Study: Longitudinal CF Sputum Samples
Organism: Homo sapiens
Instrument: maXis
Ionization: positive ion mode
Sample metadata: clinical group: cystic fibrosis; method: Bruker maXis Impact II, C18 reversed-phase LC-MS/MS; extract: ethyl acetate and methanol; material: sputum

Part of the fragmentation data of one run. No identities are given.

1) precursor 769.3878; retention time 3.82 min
185.164,100
628.342,90
86.092,53
213.160,47
175.118,36
629.345,31
72.075,22
361.185,19
285.121,17
136.074,16
368.157,15
611.317,14
386.167,14
303.132,14
155.079,13
186.166,12
202.082,11
185.093,11

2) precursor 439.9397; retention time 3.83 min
86.092,100
110.067,89
120.078,85
355.283,79
70.060,60
227.113,59
383.278,57
215.140,57
229.155,54
129.099,54
225.171,41
187.143,41
231.123,39
270.193,39
84.076,34
242.199,31
136.072,27
155.080,26

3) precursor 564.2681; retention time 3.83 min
129.099,100
136.073,85
217.082,78
226.155,66
120.077,61
245.075,54
84.076,51
520.278,45
110.068,38
86.092,36
265.117,32
355.196,31
237.123,30
181.058,25
328.114,22
215.139,21
72.076,20
102.051,20

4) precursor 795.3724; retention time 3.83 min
169.095,100
300.140,99
580.279,54
216.097,47
86.093,27
463.202,27
141.099,27
281.148,26
129.101,25
301.141,25
384.187,24
136.073,23
110.070,21
188.102,20
581.285,19
272.145,19
267.118,18
170.099,18

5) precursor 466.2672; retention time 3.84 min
157.131,100
86.092,68
129.100,55
185.128,41
268.131,28
120.078,26
286.138,21
84.076,19
167.079,17
70.060,17
260.198,16
166.083,13
260.143,13
110.066,12
158.133,12
201.124,11
246.076,11
189.087,10

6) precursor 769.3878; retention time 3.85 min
628.343,100
185.163,97
213.159,52
86.092,49
175.117,41
629.346,32
72.075,24
361.184,21
368.155,17
611.315,16
386.167,16
268.166,16
285.121,12
303.130,11
155.080,11
186.166,10
339.203,10
531.291,10

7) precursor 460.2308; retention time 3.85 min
130.063,100
159.090,91
129.100,79
84.076,62
118.083,47
86.092,39
187.106,28
233.114,27
215.139,26
72.075,25
132.078,19
201.122,19
131.065,16
197.164,15
70.060,15
260.087,15
171.110,15
160.093,14

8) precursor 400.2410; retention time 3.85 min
86.092,100
120.077,96
143.116,51
199.179,36
173.128,32
229.156,31
70.060,30
72.075,29
255.146,24
171.113,19
157.096,16
129.099,15
175.109,14
392.743,14
201.123,13
272.173,13
112.082,12
185.093,12

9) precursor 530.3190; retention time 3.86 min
86.092,100
201.123,64
300.157,53
129.098,44
120.077,42
173.127,39
110.067,33
70.060,32
185.127,29
157.131,23
301.161,21
186.086,19
136.073,19
269.122,17
231.169,16
229.156,16
72.077,15
84.075,15

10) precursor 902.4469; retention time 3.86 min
615.334,100
383.194,76
616.339,46
268.165,30
496.280,24
155.079,21
240.170,19
468.281,17
384.200,14
555.277,13
86.091,13
442.192,12
716.381,12
172.108,11
288.115,10
129.099,10
229.117,10
527.283,10

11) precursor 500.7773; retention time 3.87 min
159.090,100
173.127,87
215.138,73
129.099,40
70.060,40
86.092,34
298.154,22
254.114,16
170.058,16
272.125,13
84.076,13
486.255,13
185.091,12
132.078,11
315.182,11
160.093,11
167.081,11
302.171,10

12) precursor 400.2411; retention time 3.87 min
120.078,100
86.092,71
173.127,62
129.098,40
143.115,38
70.060,35
229.153,23
185.092,21
157.098,20
110.068,19
272.173,17
255.144,17
186.123,17
171.112,16
175.117,16
112.083,15
212.138,14
72.076,14

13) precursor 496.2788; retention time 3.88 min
173.127,100
159.090,86
215.139,80
129.100,65
86.092,63
120.077,62
110.067,38
70.060,36
72.076,35
102.050,31
223.154,28
217.081,28
298.153,23
136.073,22
84.076,22
173.054,22
127.046,20
189.086,20

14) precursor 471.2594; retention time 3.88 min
86.091,100
120.078,95
70.060,48
199.180,36
255.145,32
129.100,27
215.138,26
237.135,26
229.118,26
84.077,25
173.054,24
243.134,24
288.082,23
183.111,22
136.073,22
201.121,21
101.066,21
110.066,20

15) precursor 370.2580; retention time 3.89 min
86.091,100
120.079,38
129.099,36
226.154,32
127.084,29
283.175,22
110.069,16
84.076,14
155.081,12
115.083,9
199.178,9
70.061,9
128.084,9
183.148,7
87.093,6
132.100,6
130.104,6
238.162,6

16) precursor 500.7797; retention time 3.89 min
159.090,100
173.127,95
215.138,83
70.060,59
86.092,51
129.099,50
131.078,37
298.157,27
170.059,21
254.114,18
201.123,16
302.169,15
212.102,14
120.078,14
272.126,14
216.141,14
226.155,14
87.051,13

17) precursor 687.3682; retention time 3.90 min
372.153,100
244.092,70
457.243,41
285.121,37
485.237,36
315.131,28
86.092,24
187.070,24
373.156,24
383.197,23
203.139,20
312.157,20
344.159,20
301.114,19
354.141,17
357.176,16
257.124,16
187.142,16

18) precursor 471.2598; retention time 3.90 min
120.078,100
86.092,98
136.073,71
215.139,60
129.100,53
110.067,44
84.076,42
199.180,40
70.060,39
229.117,38
101.067,30
385.220,29
235.109,28
183.114,27
201.123,26
173.056,25
237.133,24
197.129,22

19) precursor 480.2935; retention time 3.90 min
129.099,100
120.077,94
86.092,70
186.122,64
70.060,45
143.114,38
84.076,36
187.145,36
169.133,35
136.073,31
227.102,28
201.120,21
110.069,20
215.137,20
72.077,19
197.127,18
455.298,18
199.105,18

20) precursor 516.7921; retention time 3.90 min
145.095,100
129.100,96
86.092,84
173.090,84
268.130,56
286.141,38
260.198,36
120.077,33
159.088,30
84.077,26
286.176,26
70.060,25
110.067,19
101.067,17
167.081,16
157.130,16
136.073,15
146.100,14

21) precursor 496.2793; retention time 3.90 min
86.092,100
173.127,66
136.074,49
120.077,47
129.098,46
215.138,42
130.047,38
70.060,36
131.078,35
212.103,32
159.088,31
84.040,31
110.066,29
147.075,28
84.076,25
201.122,25
72.076,23
89.065,22

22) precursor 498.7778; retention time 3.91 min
131.079,100
86.092,91
212.103,67
215.139,60
70.060,57
159.088,54
129.099,50
173.127,45
147.075,43
84.040,31
130.047,31
120.078,29
84.076,27
72.076,27
214.119,25
338.181,25
136.073,25
155.081,24

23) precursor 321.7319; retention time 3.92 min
86.092,100
143.115,62
147.110,36
199.181,36
225.098,32
129.099,32
130.083,30
246.181,30
227.176,20
110.067,15
84.074,9
197.101,8
72.075,7
166.057,7
159.090,7
144.119,7
200.183,6
136.058,6

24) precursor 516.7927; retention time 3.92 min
129.099,100
86.092,94
145.095,77
120.078,73
136.073,56
173.090,46
84.076,44
110.067,40
201.122,28
268.129,26
207.112,25
159.087,24
101.066,24
70.060,21
215.138,21
286.142,18
187.103,18
170.060,18

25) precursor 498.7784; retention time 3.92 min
86.092,100
136.073,47
131.080,39
120.078,38
70.060,33
129.099,32
159.075,31
173.127,31
212.104,29
130.048,26
72.076,20
215.139,20
110.067,19
147.074,17
84.076,14
84.039,14
201.124,14
338.184,14

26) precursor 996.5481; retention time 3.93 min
471.257,100
472.265,31
325.190,17
413.217,16
526.302,15
212.103,15
260.161,13
996.540,13
385.221,10
438.241,10
215.137,10
326.182,10
214.116,10
850.485,9
129.101,9
454.234,9
584.345,9
325.144,9

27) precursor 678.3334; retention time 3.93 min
263.139,100
157.132,48
159.090,44
136.074,37
86.092,30
185.126,25
129.098,24
414.199,23
120.077,23
285.136,19
378.167,18
110.066,18
201.123,15
264.143,13
185.092,12
257.141,12
230.080,11
202.080,11

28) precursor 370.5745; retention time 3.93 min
355.283,100
155.079,70
86.092,65
284.124,64
270.193,63
242.199,55
225.171,43
70.060,38
157.106,37
112.083,24
147.111,23
218.149,22
356.284,22
129.099,21
84.076,18
183.147,17
187.071,17
269.208,15

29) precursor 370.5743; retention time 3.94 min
86.092,100
355.283,89
155.079,69
242.198,69
284.125,58
270.193,58
70.060,48
157.106,48
225.172,37
112.083,30
84.076,27
147.111,27
130.083,24
129.099,23
127.083,21
183.148,21
218.149,20
187.069,18

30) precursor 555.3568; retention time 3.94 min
86.092,100
129.099,98
496.362,90
147.112,76
218.150,69
555.355,63
284.125,60
84.077,58
130.083,55
120.077,46
468.367,43
70.060,43
225.171,41
297.156,36
497.364,34
155.080,31
383.278,31
366.256,28

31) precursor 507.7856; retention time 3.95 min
159.090,100
215.138,86
86.092,77
173.126,62
129.099,61
201.122,39
120.078,36
84.077,31
70.060,27
277.120,20
386.178,20
298.156,19
110.068,18
229.120,17
268.133,17
170.058,16
315.184,15
216.142,14

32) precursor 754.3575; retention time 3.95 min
136.073,100
182.080,43
239.104,36
668.304,28
293.115,26
265.118,24
183.148,21
110.067,20
193.097,19
86.093,18
165.055,15
143.079,15
749.349,14
350.135,14
70.060,14
650.287,13
129.101,13
247.111,13

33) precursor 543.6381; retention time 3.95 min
129.099,100
86.092,82
185.164,49
84.076,42
213.159,41
120.077,34
136.074,34
186.123,33
386.181,29
226.118,25
116.067,24
515.224,21
102.050,19
229.150,17
215.136,16
173.128,15
72.076,14
217.121,14

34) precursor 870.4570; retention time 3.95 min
398.169,100
628.331,91
497.236,46
287.135,32
629.334,32
213.087,29
370.175,21
399.169,20
270.106,18
469.240,17
739.361,17
186.085,13
215.139,13
640.293,13
380.156,12
498.239,11
870.463,11
480.211,11

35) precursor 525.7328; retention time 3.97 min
129.099,100
159.090,75
130.062,73
273.135,40
169.074,40
104.049,39
84.076,39
86.092,38
240.134,33
260.198,31
170.058,29
199.086,23
120.078,21
256.110,19
239.082,19
231.061,17
197.070,14
400.115,14

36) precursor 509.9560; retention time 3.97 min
129.099,100
84.076,48
86.092,46
386.180,44
226.120,35
186.122,30
120.077,24
215.140,16
243.146,14
487.228,13
314.192,12
102.051,12
84.040,12
387.181,11
159.089,10
136.073,10
141.100,10
369.153,10

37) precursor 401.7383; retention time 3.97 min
129.099,100
86.092,43
84.076,26
185.055,24
143.044,15
88.035,13
230.077,11
120.076,11
202.083,10
167.044,10
299.099,10
173.126,10
132.099,10
212.065,8
195.038,8
87.051,8
242.185,7
197.164,7

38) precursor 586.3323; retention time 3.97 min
86.092,100
143.115,79
171.112,53
129.099,39
229.118,35
120.078,27
201.123,26
300.153,24
72.076,22
270.182,21
244.091,19
132.101,19
136.074,19
70.060,18
101.066,18
229.152,15
118.083,14
84.039,14

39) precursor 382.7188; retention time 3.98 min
129.099,100
120.077,85
86.092,44
84.076,40
201.122,40
102.050,34
209.096,28
271.151,26
226.122,24
84.041,24
70.060,24
253.166,23
243.156,23
314.195,20
112.086,18
186.121,16
197.128,14
166.084,14

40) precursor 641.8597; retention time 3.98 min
200.138,100
86.092,65
600.348,38
228.134,37
101.067,36
356.194,34
129.099,32
183.111,25
120.078,24
70.060,23
229.152,23
214.154,22
110.068,21
187.107,21
155.115,19
136.073,19
197.126,18
225.123,17

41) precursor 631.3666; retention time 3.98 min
201.122,100
173.126,92
86.091,60
229.119,40
314.205,38
201.086,32
185.127,24
173.090,19
129.100,18
102.050,14
120.076,14
110.067,14
385.245,13
174.130,9
72.075,9
202.123,9
157.132,8
247.129,8

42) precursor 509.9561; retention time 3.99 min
129.100,100
120.078,57
86.091,55
84.076,37
186.122,36
110.067,34
386.180,29
226.119,22
136.072,17
104.048,17
187.143,17
130.063,15
251.150,14
159.088,14
206.099,14
112.083,14
173.126,13
187.104,13

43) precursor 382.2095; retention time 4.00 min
120.078,100
201.122,31
86.092,29
129.099,18
115.085,13
121.080,11
211.149,11
166.086,8
112.086,8
84.075,7
209.090,7
200.071,7
70.063,7
157.105,7
103.051,6
72.076,6
169.128,6
87.053,5

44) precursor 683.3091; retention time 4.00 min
284.197,100
185.127,92
187.106,76
229.155,55
327.130,51
244.094,44
157.130,40
86.091,40
345.142,39
129.099,28
215.139,28
288.155,28
120.077,28
318.182,26
385.244,26
498.327,25
70.060,23
233.159,23

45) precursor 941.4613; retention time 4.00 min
741.347,100
211.143,77
183.148,61
503.251,52
374.208,49
293.113,39
742.350,35
531.211,28
350.137,24
298.180,19
136.072,17
201.121,17
475.260,15
265.120,15
375.211,15
173.123,15
504.253,14
560.268,12

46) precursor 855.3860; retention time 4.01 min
136.073,100
182.080,58
239.103,48
293.112,42
350.135,38
265.118,24
741.340,23
211.144,21
368.146,21
183.149,21
531.206,19
193.097,16
279.133,14
533.746,14
852.349,13
165.054,12
503.249,11
769.319,11

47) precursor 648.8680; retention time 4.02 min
200.138,100
86.092,62
229.155,38
136.074,37
228.133,37
129.099,34
356.195,32
197.126,28
614.364,27
101.067,26
183.112,25
120.076,25
215.139,23
159.089,22
339.172,20
268.166,19
242.151,18
84.075,18

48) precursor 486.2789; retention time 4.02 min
129.100,100
120.078,71
86.092,70
84.076,44
70.060,32
328.196,29
186.123,25
285.195,25
173.127,23
201.123,21
102.052,21
398.280,19
110.067,18
267.182,17
283.137,16
130.047,15
183.147,14
84.040,14

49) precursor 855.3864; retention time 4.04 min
136.073,100
182.080,55
350.139,36
293.112,33
239.103,32
183.147,24
265.118,21
211.145,19
193.097,18
531.212,17
741.347,15
374.212,14
769.313,13
503.251,12
852.357,12
120.078,12
129.099,11
86.094,11

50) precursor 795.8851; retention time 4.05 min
300.157,100
399.226,62
86.092,39
187.108,36
187.072,23
540.300,20
512.313,17
129.100,17
136.074,14
215.135,13
288.151,12
120.077,12
400.228,12
213.160,11
613.350,11
202.084,11
401.202,10
272.167,10

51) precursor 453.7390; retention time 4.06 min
120.077,100
451.231,65
86.092,57
202.083,39
417.245,30
230.076,30
175.116,30
249.121,28
304.163,27
271.176,26
184.070,25
288.202,25
201.122,23
185.054,20
143.043,17
87.050,16
269.126,15
84.075,15

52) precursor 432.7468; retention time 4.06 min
129.100,100
188.069,38
157.060,38
86.092,35
201.121,29
120.077,29
159.090,21
175.069,17
203.066,16
84.077,14
260.089,14
115.047,13
242.191,11
166.086,11
256.168,10
226.119,9
130.062,8
72.076,8

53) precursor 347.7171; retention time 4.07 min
251.151,100
110.068,91
223.156,74
86.092,67
178.132,37
344.175,33
132.099,27
302.163,22
120.078,17
252.153,14
233.140,13
138.064,11
224.159,10
268.177,10
84.041,9
250.166,8
111.070,7
206.126,6

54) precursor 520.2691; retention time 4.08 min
86.093,100
120.078,98
129.100,70
110.068,61
84.076,59
159.090,43
136.072,36
70.060,34
157.059,33
186.126,30
187.143,30
84.040,24
72.077,20
201.123,20
188.071,20
200.142,20
215.135,20
87.050,19

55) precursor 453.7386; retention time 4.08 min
120.078,100
86.092,75
451.232,57
417.246,39
202.081,36
129.099,34
304.163,30
185.054,26
271.177,25
201.122,25
249.122,22
175.119,20
184.071,20
167.042,19
143.043,19
84.076,19
288.202,19
132.099,19

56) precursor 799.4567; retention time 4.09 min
300.157,100
399.225,61
187.106,37
86.093,31
301.159,22
512.307,21
288.157,19
213.159,19
613.356,18
400.223,15
272.162,14
187.070,14
120.077,13
401.209,12
215.139,12
500.268,11
136.072,11
70.060,9

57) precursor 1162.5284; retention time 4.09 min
615.336,100
616.339,37
383.192,19
1162.534,13
530.196,12
496.272,11
548.204,11
617.340,11
815.358,10
716.387,9
816.360,7
384.197,7
268.166,6
274.089,6
447.158,5
468.285,5
358.108,5
627.245,5

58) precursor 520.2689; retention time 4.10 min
120.078,100
136.073,75
86.092,73
129.099,51
84.077,35
110.067,34
70.060,27
159.087,23
186.126,23
201.123,22
102.050,19
84.040,16
157.058,15
185.126,14
263.133,14
243.135,13
101.067,12
187.143,12

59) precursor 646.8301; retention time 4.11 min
203.120,100
129.100,66
136.073,52
104.048,50
158.098,48
86.093,46
201.124,37
120.077,28
113.069,25
102.051,23
110.068,23
159.089,22
215.137,20
72.076,20
101.066,20
161.072,19
302.097,17
189.068,16

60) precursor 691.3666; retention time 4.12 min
187.107,100
229.118,100
201.123,86
86.092,63
342.203,47
136.072,45
129.099,39
230.078,36
120.077,33
217.080,20
350.175,18
230.117,18
422.169,17
205.098,17
287.099,17
159.082,16
110.067,16
72.076,15

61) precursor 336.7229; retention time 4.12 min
299.219,100
86.091,38
214.130,27
327.215,26
197.104,24
169.107,21
132.099,18
300.220,16
282.195,15
112.084,15
74.055,13
186.133,8
231.155,8
326.230,8
155.082,7
157.104,6
328.217,6
310.190,6

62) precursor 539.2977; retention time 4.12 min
120.078,100
86.092,56
110.068,47
197.127,39
129.100,33
169.132,33
136.072,23
70.060,22
159.089,15
177.101,14
116.068,13
102.049,13
72.076,13
244.095,12
84.075,12
121.081,12
265.118,11
215.139,11

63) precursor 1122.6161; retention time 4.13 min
514.288,100
609.337,72
496.254,41
328.162,28
515.293,28
610.337,22
1122.616,20
396.228,18
795.460,18
214.118,17
592.312,17
283.142,16
304.152,15
906.502,15
298.177,13
217.118,12
497.253,11
581.342,10

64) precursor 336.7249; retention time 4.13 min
299.219,100
86.092,52
327.214,35
214.129,27
197.102,27
169.106,27
300.222,18
282.192,17
132.100,14
326.232,14
155.079,12
74.056,10
186.134,9
310.190,8
231.156,7
112.084,7
70.059,6
240.169,6

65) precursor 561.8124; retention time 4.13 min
217.118,100
120.076,50
186.121,42
86.091,41
70.059,39
169.096,32
212.102,28
214.118,26
201.123,20
304.150,20
171.111,20
283.142,20
129.101,19
183.148,17
282.183,17
328.165,15
101.067,15
298.178,15

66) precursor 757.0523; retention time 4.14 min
185.164,100
86.092,86
136.074,37
213.159,37
368.155,34
155.078,26
215.140,24
72.076,21
233.096,21
532.324,19
110.067,19
386.171,18
129.099,18
240.134,18
185.091,17
186.166,17
205.101,17
564.294,16

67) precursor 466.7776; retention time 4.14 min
201.123,100
86.091,46
169.095,42
136.073,39
141.100,34
428.289,25
120.077,21
147.111,19
129.099,19
260.199,15
202.127,15
261.126,12
70.060,11
249.160,10
229.118,9
183.111,9
233.128,9
156.099,8

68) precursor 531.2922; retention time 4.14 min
120.077,100
215.138,90
86.092,53
70.060,49
129.099,28
173.127,19
110.066,18
442.208,18
84.040,17
121.083,16
331.173,16
159.089,14
101.067,14
84.076,13
300.159,12
183.118,12
104.051,12
130.063,12

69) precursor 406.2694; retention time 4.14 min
86.092,100
129.098,98
229.154,49
240.136,44
84.076,34
70.059,27
183.149,21
215.138,20
371.232,19
120.077,19
110.069,19
326.172,17
104.047,16
197.164,14
353.221,14
258.145,13
243.136,12
185.164,12

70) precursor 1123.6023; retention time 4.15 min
514.288,100
610.322,43
497.238,41
515.291,26
298.177,16
304.151,16
329.148,13
907.485,13
609.335,12
611.325,12
426.201,11
217.117,11
627.372,10
282.183,9
283.142,9
593.297,9
795.467,9
498.241,8

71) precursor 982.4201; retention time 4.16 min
300.157,100
576.266,60
407.160,50
258.111,46
389.149,38
185.128,36
419.233,34
447.228,33
240.097,31
235.107,30
150.057,28
277.118,26
263.103,26
392.146,25
463.183,25
833.371,24
520.206,24
704.323,24

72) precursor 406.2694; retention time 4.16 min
129.100,100
326.173,77
183.148,46
84.076,38
104.049,33
70.060,32
86.092,27
118.084,23
211.143,20
120.078,19
197.163,17
240.133,16
72.076,16
327.176,13
201.123,12
254.185,12
171.079,10
229.152,10

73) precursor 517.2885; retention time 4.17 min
201.123,100
86.092,67
120.077,49
229.119,30
129.100,27
189.085,21
217.082,15
84.077,15
70.060,14
159.091,14
173.127,14
84.039,12
136.075,12
270.139,12
102.052,11
175.106,11
288.195,10
171.110,10

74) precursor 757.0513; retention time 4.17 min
187.107,100
288.157,18
86.092,12
188.110,8
70.059,8
201.087,7
173.091,6
215.139,5
527.320,4
558.301,4
72.075,4
244.130,3
171.111,3
357.143,3
230.150,3
300.157,3
136.074,3
494.763,3
